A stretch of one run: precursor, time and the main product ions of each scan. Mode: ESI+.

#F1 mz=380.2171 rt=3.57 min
++++ (>50%): 120.074	201.120
+++ (15-50%): 136.069	86.087	110.064	129.096	173.123
++ (4-15%): 156.096	141.096	233.163	104.045	183.109	158.094	121.078	178.131	223.153	156.074	235.143	203.119	184.093	84.071	202.124	204.132	116.063	157.094	185.088
+ (<4%): 150.053	130.096

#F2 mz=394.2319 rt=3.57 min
++++ (>50%): 86.087	120.074	136.069	185.161
+++ (15-50%): 110.062	167.077	182.078	129.095	116.063	215.136
++ (4-15%): 159.086	147.107	185.089	233.161	249.157	130.080	186.086	213.158	165.051	143.111	231.104	237.125	121.077	166.055	199.177	187.105	261.086	173.126

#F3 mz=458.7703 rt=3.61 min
++++ (>50%): 201.119	86.087	173.125
+++ (15-50%): 314.153	172.039	183.108	136.069	229.117	171.108	116.063	215.135	187.103	143.113	120.073	203.098	146.020	187.140	185.161	129.097	197.125	213.120	243.130	231.096	199.178	110.063	269.128	242.148	230.133

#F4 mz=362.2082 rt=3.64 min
++++ (>50%): 120.074
+++ (15-50%): 116.064	86.088	185.161	172.111	219.148
++ (4-15%): 110.065	217.133	129.096	136.071	84.034	121.076	173.122	84.072	253.093	102.047	104.045	132.095	103.047	175.113	169.128	159.088	124.107	156.072	176.103	143.114	158.086	197.127

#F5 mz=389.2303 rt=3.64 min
++++ (>50%): 230.136
+++ (15-50%): 86.087	120.073	136.069	212.126	110.062	129.095	173.124	231.139	144.060
++ (4-15%): 84.071	157.130	116.063	147.106	175.117	130.082	132.094	128.100	183.107	199.177	84.034	104.045	158.088	201.118	143.113	171.107	258.134	127.034

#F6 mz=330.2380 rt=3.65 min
++++ (>50%): 136.070	86.088
+++ (15-50%): 185.161	120.074	119.042	91.045	137.072
++ (4-15%): 231.166	129.094	217.152	110.064	146.054	84.073	87.089
+ (<4%): 213.158	175.115	186.161	116.063	130.079	118.079	159.087	84.035	166.079	120.046	121.079	103.047

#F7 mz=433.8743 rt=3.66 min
++++ (>50%): 387.868	260.963
+++ (15-50%): 86.087	289.942	120.074	374.836	129.096	143.112	215.135
++ (4-15%): 173.123	201.120	243.131	233.949	271.930	219.935	159.085	136.069	197.126	157.129	171.107	110.063	229.118	185.161	261.962	134.053	130.079	84.071	259.955

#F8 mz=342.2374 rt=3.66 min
++++ (>50%): 86.087	116.063
+++ (15-50%): 199.177	110.064	169.129
++ (4-15%): 120.074	129.096	153.098	147.108	136.069	201.106	200.183	229.153	84.071	130.081	159.088	229.095	217.134	187.139	215.135	143.112	183.145	217.077	156.075
+ (<4%): 227.172	117.068	137.075	166.059

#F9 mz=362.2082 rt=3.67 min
++++ (>50%): 120.073	86.087
+++ (15-50%): 116.062	173.123	219.147	129.096	104.046	217.137
++ (4-15%): 110.063	185.162	121.077	136.069	183.109	172.109	132.094	84.035	197.124	128.099	221.124	235.091	110.090	215.135	155.114	141.097	201.120	101.063	169.129	253.089

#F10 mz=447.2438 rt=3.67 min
++++ (>50%): 201.120	86.087
+++ (15-50%): 229.116	185.160	129.096	199.176	173.124	136.069	120.074	215.135	185.125	157.130	187.104	102.048	202.123	228.130	197.124	143.113
++ (4-15%): 141.097	173.089	261.143	243.132	183.107	219.132	110.063	159.108	84.035	247.107

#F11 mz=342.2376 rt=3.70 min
++++ (>50%): 86.087	116.063
+++ (15-50%): 199.177	120.074	110.064
++ (4-15%): 129.097	136.071	130.080	229.153	201.100	117.067	84.071	147.107	159.087	257.135	130.059	87.091	201.121	200.181	227.173	197.123	156.070	169.130	166.079	102.047	84.034	126.049	171.109

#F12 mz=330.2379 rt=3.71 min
++++ (>50%): 171.145	86.088
+++ (15-50%): 185.161	173.125	231.169
++ (4-15%): 120.074	199.139	172.147	128.100	132.094	110.063	129.096	136.069	143.112	84.037	116.063	174.125	87.092	201.119	147.108	213.158	186.164	217.147	295.893	159.089	130.061
+ (<4%): 115.079	101.064

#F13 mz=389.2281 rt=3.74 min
++++ (>50%): 230.136
+++ (15-50%): 212.125
++ (4-15%): 86.087	129.096	231.138	127.033	128.101	188.069	120.074	143.112	136.070	84.070	164.101	157.129
+ (<4%): 132.097	197.124	183.144	159.086	175.113	110.062	173.123	116.062	84.036	243.131	171.146	233.094	145.047	323.192

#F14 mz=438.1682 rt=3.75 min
++++ (>50%): 194.077	120.074
+++ (15-50%): 166.081	136.069	195.081	86.087	148.071
++ (4-15%): 200.136	289.154	110.064	438.173	129.096	176.068	229.131	207.107	171.072	187.140	317.148	271.143	201.120	157.091	147.109	264.123	116.063	187.104	215.135	228.130	392.159

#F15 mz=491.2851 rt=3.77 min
++++ (>50%): 136.069	185.161	279.132	116.063
+++ (15-50%): 86.087	213.157	120.074	215.136
++ (4-15%): 186.164	201.121	143.113	173.124	137.072	280.134	197.124	183.110	237.122	233.093	129.096	171.109	214.160	187.140	104.044	169.130	110.064	217.135	185.087	235.109

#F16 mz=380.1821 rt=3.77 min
++++ (>50%): 120.074	187.104	301.152	180.099
+++ (15-50%): 86.087	136.071	116.063	142.082	110.063	127.079
++ (4-15%): 196.057	129.095	302.159	166.080	241.130	172.071	102.046	147.109	201.120	117.065	235.108	130.057	152.069	181.098	150.051	84.072	122.053	215.099

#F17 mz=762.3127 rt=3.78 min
++++ (>50%): 301.153
+++ (15-50%): 180.098	302.157
+ (<4%): 762.311	230.111	166.082

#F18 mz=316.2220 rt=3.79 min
++++ (>50%): 86.087	157.129
+++ (15-50%): 120.074	132.097
++ (4-15%): 203.134	185.125	158.132	136.070	110.064	87.092	129.096
+ (<4%): 116.063	147.109	130.077	199.179	84.071	84.035	143.115	101.062	175.114	173.127	169.128	149.074

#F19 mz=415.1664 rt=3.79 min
++++ (>50%): 343.165	124.069
+++ (15-50%): 344.172	123.061	86.087	122.053	136.069	120.074
++ (4-15%): 199.177	125.073	122.020	345.174	173.124	299.141	294.144	229.153	297.123	143.112	166.082	116.062	264.136	286.129	159.110	346.192	329.153	271.140	185.160	201.119

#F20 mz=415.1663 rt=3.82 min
++++ (>50%): 343.165	124.069	344.170
+++ (15-50%): 123.061	86.087	136.070	122.053
++ (4-15%): 345.174	173.124	125.072	120.073	392.196	285.121	199.176	285.157	299.138	110.063	180.099	164.067	122.020	129.096	294.144	202.105	331.652	405.204	297.123	286.127	143.112

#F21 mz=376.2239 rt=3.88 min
++++ (>50%): 120.074	86.087
+++ (15-50%): 116.064	197.125	233.161
++ (4-15%): 215.136	243.131	132.095	121.077	102.047	110.064	199.176	188.067	136.069	234.165	84.035	159.088	187.142
+ (<4%): 143.111	103.047	87.091	229.155	129.096	216.140	147.106	263.143	84.072	104.045

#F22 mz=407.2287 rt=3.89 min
++++ (>50%): 120.074	215.135
+++ (15-50%): 86.087	197.124	166.082	129.059	201.119	231.111	102.046	110.064
++ (4-15%): 129.096	199.177	196.141	84.037	136.067	186.088	121.077	170.114	159.087	183.143	230.136	249.121	156.074	169.129	147.106	177.094	132.072	103.047

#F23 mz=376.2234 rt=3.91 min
++++ (>50%): 120.074
+++ (15-50%): 116.063	86.087	233.161
++ (4-15%): 215.136	121.077	197.124	187.142	143.113	159.086	263.137	243.130	129.096	84.034	199.177	136.068	132.096
+ (<4%): 87.091	102.046	130.057	150.054	234.165	175.080	157.131	104.045	135.081	129.060	155.112

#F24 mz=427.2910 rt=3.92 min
++++ (>50%): 171.144	86.087	116.064	185.160
+++ (15-50%): 199.140	229.153	120.074	143.112	110.064	136.069	201.121	200.136	84.071	187.104	155.112	197.123	129.095	243.133	173.126
++ (4-15%): 124.067	172.148	213.159	214.155	301.154	343.165	425.229	102.048	217.153

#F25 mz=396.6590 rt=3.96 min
++++ (>50%): 120.074	124.069
+++ (15-50%): 301.117	86.087	201.121	317.150	235.106	143.113	268.129	116.062	125.075
++ (4-15%): 229.149	175.083	121.075	245.127	302.124	136.070	273.120	351.102	243.109	96.073	275.136	166.082	254.129	132.094	104.044	190.080	110.062

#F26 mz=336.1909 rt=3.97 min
++++ (>50%): 120.073	143.112	86.088
+++ (15-50%): 110.063
++ (4-15%): 124.070	129.095	136.071	170.060	161.102	166.081	223.149	173.126	177.099	102.049	175.118	171.113	107.055	176.124	205.093	130.058	164.114	147.107	185.089	160.089	178.126

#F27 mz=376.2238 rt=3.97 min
++++ (>50%): 120.073	86.087
+++ (15-50%): 116.063	188.069	187.140	233.162	199.175	110.064	201.121	129.094
++ (4-15%): 183.108	143.113	84.072	263.139	136.070	205.094	84.034	159.087	102.049	146.055	164.071	200.139	132.094	223.155	124.071	166.082	183.149	156.071

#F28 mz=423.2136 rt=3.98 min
++++ (>50%): 264.121
+++ (15-50%): 120.074	86.087	265.127	136.069	246.111
++ (4-15%): 132.075	230.138	159.086	127.033	175.082	129.095	201.119	180.098	301.152	197.125	162.087	91.045	357.180	166.082	405.200	228.100	209.099	130.058	279.169	84.035	299.142	144.075

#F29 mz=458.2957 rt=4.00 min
++++ (>50%): 200.136	86.086
+++ (15-50%): 201.120	228.132	155.113	187.103	116.063	120.074	183.108	141.097	229.148	143.113
++ (4-15%): 229.118	185.162	199.177	203.118	129.095	230.136	166.081	215.135	186.120	227.168	159.086	197.125	136.071	231.115	341.218	219.148

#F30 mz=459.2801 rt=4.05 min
++++ (>50%): 264.122	86.087	201.120
+++ (15-50%): 120.073	200.137	187.104	229.116	265.125	129.095	136.071	183.109	162.087
++ (4-15%): 301.154	166.081	141.098	185.161	246.113	188.067	180.098	247.114	157.130	127.032	102.082	219.147	228.131	247.141	116.065	343.162

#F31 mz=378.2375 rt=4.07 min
++++ (>50%): 120.074	86.087	172.111	185.161
+++ (15-50%): 217.133	104.045	124.069	188.068	233.161
++ (4-15%): 169.127	146.054	136.069	166.080	124.106	180.102	189.067	317.152	129.096	265.152	110.060	325.116	121.077	116.064	159.086	170.131	96.072	103.047	176.100

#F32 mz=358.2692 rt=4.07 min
++++ (>50%): 86.087	343.166	125.078
+++ (15-50%): 344.168	199.178	110.053	124.069	211.121	123.060	215.102
++ (4-15%): 120.073	269.124	245.184	333.189	126.084	129.097	345.178	96.072	297.119	299.142	329.148	224.103	265.134	200.182	122.017	197.102	136.068	87.092

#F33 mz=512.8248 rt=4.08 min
++++ (>50%): 143.112	486.293	227.099	171.108
+++ (15-50%): 129.096	228.132	256.163	260.196	120.074	86.087	199.104	157.092	487.294	185.161	340.186	201.121	215.136	136.071	147.108
++ (4-15%): 183.110	299.205	228.107	371.226	130.080	229.125	187.141	229.152	157.129

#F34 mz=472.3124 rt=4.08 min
++++ (>50%): 86.087	228.132	343.164
+++ (15-50%): 120.073	199.177	143.112	215.136	200.137	183.109	243.133	229.113	217.130	185.162
++ (4-15%): 227.173	229.150	110.063	171.108	136.069	169.130	102.047	141.096	187.103	132.094	344.174	465.226	116.063	247.121	129.096

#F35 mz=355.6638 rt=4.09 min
++++ (>50%): 343.163	125.077	124.069	86.087	344.170	110.053
+++ (15-50%): 122.053	126.082	120.074	329.148	164.065	199.176	285.157
++ (4-15%): 122.020	123.061	180.099	136.070	318.157	166.079	270.132	330.153	271.141	269.127	96.072	346.192	211.118	215.101	299.138

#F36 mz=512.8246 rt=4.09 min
++++ (>50%): 143.112	486.292	256.163
+++ (15-50%): 171.108	227.099	129.095	86.087	487.296	120.073	340.183	157.093	199.105	136.070	228.131	201.118	260.196	147.106
++ (4-15%): 199.178	213.157	185.160	327.204	299.203	371.228	213.121	227.171	199.140	185.123	172.111

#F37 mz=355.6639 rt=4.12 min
++++ (>50%): 343.164	125.077	124.069	344.171	110.053
+++ (15-50%): 86.087	329.148	122.053	285.158	123.060
++ (4-15%): 299.138	211.120	126.083	122.021	159.086	285.122	269.126	199.177	166.082	96.073	345.175	164.066	333.182	215.100	271.144	318.158	136.070	201.103

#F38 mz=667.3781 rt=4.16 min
++++ (>50%): 272.169
+++ (15-50%): 369.177	120.074	229.153	155.076	129.095	215.135	575.318	136.071	201.120
++ (4-15%): 157.128	273.170	286.139	575.825	254.148	243.132	175.114	86.088	169.092	229.113	203.118	213.157	228.131	370.177	187.082	121.077	183.145	255.142

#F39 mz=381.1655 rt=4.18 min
++++ (>50%): 124.069
+++ (15-50%): 258.095	120.073
++ (4-15%): 96.073	86.086	125.075	136.070	87.058	240.081
+ (<4%): 110.065	159.087	102.045	207.106	343.162	86.051	106.058	190.089	88.067	267.181	180.097

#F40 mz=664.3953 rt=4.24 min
++++ (>50%): 185.161	213.156
+++ (15-50%): 272.170	86.087	330.129	201.082	574.355	186.164	201.121	347.227	120.073	173.087	215.135	443.218
++ (4-15%): 286.141	243.132	136.070	157.131	229.155	200.140	214.116	214.156	327.204	229.114	197.125	259.091	460.312	116.064

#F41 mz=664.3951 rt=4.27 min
++++ (>50%): 185.161	213.156
+++ (15-50%): 120.073	86.088	347.231	284.198	201.085	574.354	330.127	173.087	272.170	542.283	214.159
++ (4-15%): 185.124	197.127	136.069	215.134	228.131	229.115	358.199	199.107	157.127	201.120	246.177	243.131	155.079	187.140	327.203

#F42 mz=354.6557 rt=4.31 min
++++ (>50%): 124.068	297.122
+++ (15-50%): 110.052	125.075	343.165	285.121	96.072
++ (4-15%): 136.070	284.116	180.097	122.053	298.126	344.172	331.165	286.126	346.189	332.173	271.108	317.151	330.158	225.103	269.124	122.021	237.098	316.141	270.133	228.123	164.063

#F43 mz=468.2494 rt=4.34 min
++++ (>50%): 344.172
+++ (15-50%): 345.175	285.158	343.164
++ (4-15%): 468.249	271.142
+ (<4%): 286.162	346.178

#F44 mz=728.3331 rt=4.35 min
++++ (>50%): 180.098	303.169
+++ (15-50%): 303.134	304.173
++ (4-15%): 345.145	482.228	470.233	181.100	301.153	304.135	86.088	607.308	289.157	290.102	120.074	217.136
+ (<4%): 169.129	483.231	299.138	136.068	302.155	331.125	603.250	471.229	124.068	611.318	159.084	604.251

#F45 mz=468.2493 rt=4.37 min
++++ (>50%): 344.173
+++ (15-50%): 345.176	343.165	285.159
++ (4-15%): 468.249	271.143
+ (<4%): 346.177	286.161

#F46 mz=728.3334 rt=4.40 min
++++ (>50%): 180.097	303.170
+++ (15-50%): 303.134
++ (4-15%): 482.227	304.174	290.099	345.147	181.100	301.151	470.227	607.310	483.235	304.134	86.087	215.136	471.233
+ (<4%): 124.068	305.151	346.152	289.150	201.122	604.246	217.134	120.073	185.159	229.156	169.129	166.081

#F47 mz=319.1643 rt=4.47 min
++++ (>50%): 148.070	166.082	194.077
+++ (15-50%): 134.054
++ (4-15%): 176.067	106.057	149.074	135.062	195.079	167.085	259.141	132.075	124.069	177.072
+ (<4%): 178.084	136.070	150.084	138.085	107.067	120.074	273.156

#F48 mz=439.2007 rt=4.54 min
++++ (>50%): 296.143
+++ (15-50%): 197.071
++ (4-15%): 297.146	120.074	198.076	298.140	86.088	124.068
+ (<4%): 188.066	147.105	214.108	343.159	159.085	215.138	324.134	257.124	199.065

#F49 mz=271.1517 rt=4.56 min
++++ (>50%): 135.074
+++ (15-50%): 181.081
++ (4-15%): 193.118	136.079	195.097	189.125	149.092
+ (<4%): 171.113	157.094	119.078	182.083

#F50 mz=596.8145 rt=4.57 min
++++ (>50%): 217.116	344.168	345.171	343.164
+++ (15-50%): 491.195	173.125	201.102	346.173	593.326	229.097
++ (4-15%): 594.325	576.286	218.119	492.203	468.252	86.086	263.138	376.181	153.098	120.073	469.247	136.068	180.098	199.107	394.142	171.106	116.064	104.044

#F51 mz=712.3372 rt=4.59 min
++++ (>50%): 301.153	180.098	303.169
+++ (15-50%): 422.173	302.157	304.172
++ (4-15%): 343.165	468.248	423.175	344.170	181.101	587.250	469.257	286.131
+ (<4%): 136.067	466.227	345.178	120.073	124.067	182.113	86.088	424.174	201.120

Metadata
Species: Kyphosus vaigiensis
Instrument: maXis
Study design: Untargeted metabolomics of gut sections from Kyphosus fish fed monodiets of seaweeds (Sargassum, Gracilaria or a mixture) in captivity, compared with wild-caught fish. The design compares diets and gut sections.
Preparation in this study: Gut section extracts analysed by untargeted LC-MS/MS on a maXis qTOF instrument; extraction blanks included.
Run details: treatment: Gracilaria diet; material: hindgut; setting: farmed
Dataset: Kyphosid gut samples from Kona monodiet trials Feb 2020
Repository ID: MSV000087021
